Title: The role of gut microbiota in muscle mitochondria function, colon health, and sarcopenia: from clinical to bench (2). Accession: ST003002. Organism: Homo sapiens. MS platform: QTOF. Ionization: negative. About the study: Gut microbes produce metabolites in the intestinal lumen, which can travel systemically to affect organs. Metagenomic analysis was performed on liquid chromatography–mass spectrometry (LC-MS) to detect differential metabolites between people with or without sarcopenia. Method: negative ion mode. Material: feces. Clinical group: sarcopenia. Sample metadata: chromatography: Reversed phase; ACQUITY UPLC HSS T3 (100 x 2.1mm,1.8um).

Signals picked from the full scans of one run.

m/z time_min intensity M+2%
283.028 0.69 3.4e3 -
61.989 0.69 1.9e3 -
145.098 0.70 6.3e3 -
478.982 0.70 2.4e3 -
201.025 0.70 4.0e4 9
156.991 0.70 3.5e4 4
141.017 0.70 1.8e4 -
59.015 0.70 1.3e4 -
299.002 0.70 5.8e3 23
396.979 0.70 5.2e3 24
494.956 0.70 5.1e3 33
352.944 0.70 3.0e3 -
450.921 0.70 2.6e3 -
434.947 0.70 1.9e3 -
159.965 0.71 2.5e3 -
243.075 0.71 2.2e3 -
79.958 0.73 2.2e3 -
194.946 0.73 2.0e3 -
132.030 0.74 7.2e3 -
214.049 0.74 6.0e3 -
154.062 0.74 2.2e3 -
104.036 0.74 2.0e3 -
317.146 0.74 1.9e3 -
78.960 0.75 9.2e4 -
146.046 0.75 4.2e4 -
110.985 0.75 1.0e4 -
102.056 0.75 7.8e3 -
227.023 0.75 3.7e3 -
128.036 0.75 3.5e3 -
243.017 0.75 3.4e3 -
165.040 0.75 2.3e3 -
120.064 0.75 1.5e4 -
139.007 0.75 7.7e3 -
179.056 0.75 6.5e3 -
215.033 0.75 5.2e3 -
131.083 0.75 4.4e3 -
174.088 0.75 3.6e3 -
300.126 0.75 2.7e3 -
118.051 0.75 2.7e3 -
145.062 0.75 2.6e3 -
